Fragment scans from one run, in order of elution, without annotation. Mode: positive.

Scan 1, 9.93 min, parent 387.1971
strong, >50%: 387.197
medium, 15-50%: 385.256	341.190
weak, <15%: 385.297	384.272	385.211	229.113	355.342	207.140	153.003	322.999	218.105	319.000	80.947	331.184	373.144	103.042	329.205

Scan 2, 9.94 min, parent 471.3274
strong, >50%: 471.325
weak, <15%: 469.390	469.317	469.353	355.275	135.971	244.076	334.816	99.109	283.171	80.946	118.084	304.976	352.209	368.990	468.205	164.925	427.264

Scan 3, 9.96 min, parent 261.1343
strong, >50%: 90.975	165.093
medium, 15-50%: 228.092

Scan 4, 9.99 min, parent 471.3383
strong, >50%: 89.059	134.085	303.086	405.003	239.128
medium, 15-50%: 273.243	330.155	81.056	117.090	469.159	307.041	99.079	336.988	351.214	468.419	138.905	462.228	388.112

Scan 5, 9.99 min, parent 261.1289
strong, >50%: 261.130
medium, 15-50%: 90.976
weak, <15%: 199.170	245.160

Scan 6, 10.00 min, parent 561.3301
strong, >50%: 559.384	561.332	559.517
medium, 15-50%: 515.318
weak, <15%: 310.307	282.277	456.733	313.119	530.697	503.293	507.858	256.065	283.289	395.399	243.931	109.099	322.174	355.130

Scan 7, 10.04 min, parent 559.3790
strong, >50%: 559.382
medium, 15-50%: 557.375	557.503
weak, <15%: 556.385	226.947	87.043	479.997	158.961	180.874	89.063	333.281	341.121	463.195	466.705	162.046	281.059	283.051	457.270

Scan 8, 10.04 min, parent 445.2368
strong, >50%: 445.241
medium, 15-50%: 443.294
weak, <15%: 443.338	399.229	153.053	131.070	275.094	427.192	115.056	292.225	153.110	279.004	353.230	426.313	156.135	396.303	158.963	443.008

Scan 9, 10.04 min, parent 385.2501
strong, >50%: 383.281
medium, 15-50%: 341.194	250.966	163.004	262.928	338.352	304.988	230.101	216.926	342.192	299.145	349.051
weak, <15%: 316.088	273.049	383.209	195.093	316.967	155.067

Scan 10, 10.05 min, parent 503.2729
strong, >50%: 501.354
medium, 15-50%: 457.269	168.041	311.296	399.233	184.892	500.313	501.513	215.181	276.947	140.037	464.976	283.269	437.204	434.993	472.341	333.027	413.281

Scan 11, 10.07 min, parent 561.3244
strong, >50%: 559.380	561.328	559.513
weak, <15%: 310.314	559.439	498.733	184.979	282.277	372.073	237.146	457.271	491.954	139.065	218.960	309.141	515.344	240.978	299.299

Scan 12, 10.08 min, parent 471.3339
strong, >50%: 471.330
weak, <15%: 230.253	469.205	316.966	427.183	468.317	80.945	283.164	469.314	133.081	305.928	147.115	425.312	113.069	276.175	353.158	309.050	468.472

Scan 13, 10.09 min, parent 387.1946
strong, >50%: 387.196
medium, 15-50%: 385.258	341.193
weak, <15%: 251.119	80.942	283.172	342.179	339.343	187.061	347.010	325.139	329.162	221.083	329.276	272.973	163.015

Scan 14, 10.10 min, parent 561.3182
strong, >50%: 561.325	559.378
medium, 15-50%: 559.522
weak, <15%: 310.309	516.334	515.316	282.275	288.846	471.388	559.146	559.792	493.242	523.364	313.847	393.279	485.258	492.031	517.323

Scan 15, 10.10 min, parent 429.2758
strong, >50%: 427.303	429.282
medium, 15-50%: 90.976
weak, <15%: 233.280	199.137	216.961	258.119	427.213	80.945	234.150	281.127	158.966	190.902	291.970	410.048	354.317	358.993	226.961

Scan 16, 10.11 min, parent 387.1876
strong, >50%: 385.256
medium, 15-50%: 342.201	385.293	341.196	216.981
weak, <15%: 372.249	89.055	299.170	325.237	257.192

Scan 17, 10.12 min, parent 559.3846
strong, >50%: 559.380
medium, 15-50%: 556.371
weak, <15%: 203.128	188.106	200.118	369.231	515.321	557.396	226.950	313.689	358.977	557.330	513.383	557.461	87.040	335.308	234.003	225.042

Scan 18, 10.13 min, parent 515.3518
strong, >50%: 515.357
weak, <15%: 222.996	513.348	349.245	512.820	333.126	490.282	168.919	190.896	80.946	175.032	182.869	354.804	283.264	81.069	314.906	377.222	406.969

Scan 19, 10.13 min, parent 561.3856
strong, >50%: 559.380
medium, 15-50%: 559.518
weak, <15%: 515.313	561.391	310.311	559.326	559.101	184.890	559.863	282.283	321.245	327.342	355.019	478.791	559.786	531.375	364.184	309.326

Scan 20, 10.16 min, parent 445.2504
strong, >50%: 443.327	443.294	399.239
medium, 15-50%: 82.945	341.194	353.227	352.357	443.221	213.795	313.187	443.368	80.946	132.967	162.903	284.147
weak, <15%: 163.951	283.816	206.897

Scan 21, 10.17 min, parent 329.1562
strong, >50%: 329.159
medium, 15-50%: 283.157
weak, <15%: 124.087	132.991	173.126	327.174	263.232	90.976	327.379	175.126	83.078	313.100	177.028	310.325

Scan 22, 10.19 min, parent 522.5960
strong, >50%: 522.600
medium, 15-50%: 190.902	226.960
weak, <15%: 474.300	399.242	80.946	87.044	158.963	343.255	497.839	90.976	354.162	519.262	103.079	396.978	498.986	503.147	503.300

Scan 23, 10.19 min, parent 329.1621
strong, >50%: 329.157
weak, <15%: 162.996	90.977	284.154	237.243	310.315	263.882	259.129	217.135	327.274	253.908	168.970

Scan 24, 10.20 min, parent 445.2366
strong, >50%: 445.240
weak, <15%: 443.331	443.304	399.241	378.998	204.132	216.928	140.069	139.149	298.144	90.975	197.079	203.088	236.060	292.920	290.834	330.904	369.229

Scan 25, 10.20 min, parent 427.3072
strong, >50%: 427.303
weak, <15%: 80.946	90.974	190.973	237.117	184.184	410.926	261.106	209.918	201.164	425.177	93.070	226.957	257.982	240.159	268.089	222.979	340.181

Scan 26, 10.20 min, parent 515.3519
strong, >50%: 515.358
weak, <15%: 512.497	133.084	513.386	469.312	467.371	140.977	397.203	402.875	426.788	442.941	83.083	313.273	449.971	284.905	272.923	512.364	288.941

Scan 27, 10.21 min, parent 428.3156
strong, >50%: 428.316
medium, 15-50%: 426.274
weak, <15%: 257.074	362.226	168.033	172.132	222.983	156.113	162.991	284.154	267.033	426.181	305.238	252.872	426.369	190.899	214.948	298.972

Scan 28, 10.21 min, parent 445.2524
strong, >50%: 443.329	399.230
medium, 15-50%: 442.734	205.108	399.422	207.134	379.173	80.946	211.050	442.369	175.036	400.229	275.161	399.296	404.045	299.144	309.094	147.082

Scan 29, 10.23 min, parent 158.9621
strong, >50%: 90.975
weak, <15%: 110.057

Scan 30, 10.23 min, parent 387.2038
strong, >50%: 387.198
weak, <15%: 385.254	341.186	385.194	80.946	284.154	314.138	283.133	331.190	371.225	233.228	106.086	218.918	245.108	339.346	385.294	252.952	301.157

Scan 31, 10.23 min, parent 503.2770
strong, >50%: 503.282
weak, <15%: 501.378	144.049	216.923	501.325	437.188	458.280	364.198	457.284	319.125	446.201	399.227	482.975	499.380	293.004	478.327	297.195	401.161

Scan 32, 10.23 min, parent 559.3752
strong, >50%: 559.382
medium, 15-50%: 515.315
weak, <15%: 516.316	445.248	226.953	557.383	557.512	90.965	82.943	87.043	231.105	372.099	203.117	299.022	552.350	556.368	557.603	291.869

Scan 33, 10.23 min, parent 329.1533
strong, >50%: 329.155
weak, <15%: 327.163	226.216	98.871	286.317	283.143	133.081	135.005	165.111	302.959	90.974	273.109

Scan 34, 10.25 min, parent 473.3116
strong, >50%: 471.330
medium, 15-50%: 473.313
weak, <15%: 185.029	345.207	91.979	336.990	184.877	149.006	304.940	406.132	340.361	323.254	402.957	412.166

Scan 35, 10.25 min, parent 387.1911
strong, >50%: 385.257
medium, 15-50%: 341.193
weak, <15%: 218.920	324.355	169.119	239.115	283.154	371.224	347.022	280.231	309.301	342.213	251.007

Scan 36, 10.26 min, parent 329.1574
strong, >50%: 329.159
weak, <15%: 145.140	190.970	124.085	158.967	262.079	280.906	283.147	135.004	183.110	80.948	270.089	327.216	327.381	95.008	125.054	102.089	149.095

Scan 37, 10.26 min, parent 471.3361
strong, >50%: 471.332
weak, <15%: 469.214	353.104	468.276	406.148	341.073	469.329	90.977	304.981	301.126	469.391	206.965	254.983	409.230	212.899	248.864	432.966	197.007

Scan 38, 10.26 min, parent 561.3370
strong, >50%: 559.380	559.518
weak, <15%: 516.314	515.329	304.231	558.996	212.106	427.019	559.040	491.972	202.906	252.878	430.194	484.395	463.798	521.009	203.127	473.256

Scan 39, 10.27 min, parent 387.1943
strong, >50%: 387.199
medium, 15-50%: 385.259
weak, <15%: 341.188	342.198	283.140	382.844	322.145	385.152	346.972	77.009	238.062	218.998	225.244	356.409	217.044	303.022	303.110	169.006

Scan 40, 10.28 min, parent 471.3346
strong, >50%: 401.009	428.271	383.086	303.142	469.311	433.024	469.239	453.020	231.247	367.201
medium, 15-50%: 303.189	467.784	304.976	296.952	307.114	396.272	429.247	336.989

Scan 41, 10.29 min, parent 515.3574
strong, >50%: 515.355
weak, <15%: 512.499	90.976	227.200	349.086	512.375	217.089	138.980	317.015	459.305	123.115	180.116	513.365	430.998	469.343	259.124	349.192	477.156

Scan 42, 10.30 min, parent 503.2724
strong, >50%: 437.197	501.366	458.283
medium, 15-50%: 457.293	457.276	121.063	501.322	500.372	111.078	150.994	80.947	336.987	497.559	117.091	438.209	459.277	362.680	259.214

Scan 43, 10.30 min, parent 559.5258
strong, >50%: 515.320	557.416	193.120	556.374	266.135	280.087	343.710
medium, 15-50%: 101.092	103.073	203.124	494.008	151.014	159.116	215.163	444.881	488.992	556.537	84.045

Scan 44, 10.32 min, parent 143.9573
strong, >50%: 121.965
medium, 15-50%: 131.961
weak, <15%: 101.101	122.973	120.961

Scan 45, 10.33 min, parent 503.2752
strong, >50%: 503.281
weak, <15%: 501.347	501.384	437.825	455.841	443.328	458.272	486.363	295.185	427.268	463.005	98.917	189.001	387.251	438.195	209.033	225.112	437.181

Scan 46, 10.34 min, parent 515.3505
strong, >50%: 515.354
weak, <15%: 513.503	90.978	80.946	381.996	386.230	383.007	148.829	430.301	304.960	471.764	232.018	447.012	116.991	239.091	470.331	513.808	353.149

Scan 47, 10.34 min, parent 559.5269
strong, >50%: 203.129	515.320	393.258	314.195	246.155	331.258	358.966	411.276
medium, 15-50%: 355.236	512.971	87.046	325.159	222.977	350.989	539.690	515.274	284.817	527.362

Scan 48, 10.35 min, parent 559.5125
strong, >50%: 559.516
weak, <15%: 556.377	557.398	87.042	469.317	88.047	556.440	346.932	120.051	557.295	318.884	273.106	513.357	515.327	400.243	158.963	335.209	418.979

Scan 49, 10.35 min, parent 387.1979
strong, >50%: 387.200
medium, 15-50%: 385.254
weak, <15%: 385.201	341.189	343.197	268.097	185.896	342.199	322.309	123.079	323.764	201.008	369.201	253.003	385.298	193.071	341.160	330.153

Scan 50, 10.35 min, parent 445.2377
strong, >50%: 445.240
medium, 15-50%: 443.324	443.300	399.237
weak, <15%: 341.191	400.227	90.973	272.122	167.104	309.131	281.063	162.998	402.994	307.922	311.186	353.231	387.197	369.232

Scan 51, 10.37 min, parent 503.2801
strong, >50%: 503.282
weak, <15%: 457.282	501.365	291.077	501.335	268.258	501.176	437.177	445.222	438.211	443.289	348.129	386.992	458.279	501.261	437.244	176.029	427.213

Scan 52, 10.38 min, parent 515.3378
strong, >50%: 513.348	513.497	512.501	273.166	359.186	312.985	483.364	139.987	286.937	381.043	205.079	347.228	311.193	371.220	447.029	469.314
medium, 15-50%: 300.782	300.899

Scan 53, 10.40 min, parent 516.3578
strong, >50%: 516.358
medium, 15-50%: 513.420	471.336
weak, <15%: 470.318	446.017	514.246	109.097	257.262	211.882	192.022	416.226	514.348	318.220	242.273	315.267	321.236	378.986	396.973

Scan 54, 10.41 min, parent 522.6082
strong, >50%: 522.603
weak, <15%: 146.967	85.099	176.997	147.121	405.166	252.204	519.484	187.122	345.208	439.236	196.862	466.248	520.504	267.286	465.216

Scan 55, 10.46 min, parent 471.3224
strong, >50%: 471.329
weak, <15%: 301.016	90.976	451.376	468.989	469.185	309.123	430.971	427.306	321.186	400.259	413.373	469.322	82.942	212.236	469.244	357.173	379.311

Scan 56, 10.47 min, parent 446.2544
strong, >50%: 446.250	399.236
medium, 15-50%: 443.333	443.306	283.149	403.987
weak, <15%: 287.169	158.967	386.987	342.199	245.222	379.180	239.151	444.360	439.869	353.211	444.331	310.112

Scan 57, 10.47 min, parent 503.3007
strong, >50%: 501.342	458.285	501.370	457.271
medium, 15-50%: 123.118	299.029	132.988	459.331	90.976	366.976	438.202	253.136	162.124	456.971	500.299	333.128	152.079	449.016

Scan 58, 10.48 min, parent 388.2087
strong, >50%: 388.206
weak, <15%: 304.969	386.250	341.194	353.249	154.993	218.916	203.122	270.977	323.053	323.936	329.175	348.977	385.257	318.990	320.993	161.022	283.144

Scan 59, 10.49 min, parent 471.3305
strong, >50%: 471.330
weak, <15%: 469.243	133.091	469.306	469.424	423.964	468.398	466.983	117.089	427.305	469.712	428.021	375.152	399.204	257.149	428.993	468.333	115.965

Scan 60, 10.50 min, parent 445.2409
strong, >50%: 445.240
medium, 15-50%: 443.297
weak, <15%: 399.230	213.097	241.044	216.916	280.926	376.966	443.120	341.196	392.240	401.149	343.361	404.960	226.944	308.177	335.902	405.978

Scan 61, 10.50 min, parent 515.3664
strong, >50%: 512.510	300.992	469.337	482.446	474.997	137.051	325.860	512.388	283.258	513.803	387.240	473.277	513.009	513.352
medium, 15-50%: 234.980	167.044	412.276	476.994

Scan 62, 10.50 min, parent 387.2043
strong, >50%: 385.258
medium, 15-50%: 341.196
weak, <15%: 93.982	81.073	249.064	318.997	339.145	218.917	106.966	135.004	165.050	316.971	358.051	340.064	218.994	369.303	384.858	385.343

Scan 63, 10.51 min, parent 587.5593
strong, >50%: 501.315	492.887	541.871	293.164	354.962	395.092	569.265	525.966	517.370	309.124	456.037	101.093	404.989	528.940	502.989
medium, 15-50%: 421.286

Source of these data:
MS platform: maXis
Study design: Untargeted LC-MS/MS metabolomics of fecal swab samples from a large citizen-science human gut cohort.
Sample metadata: run type: blank
Title: AmericanGut3K dataset
Accession: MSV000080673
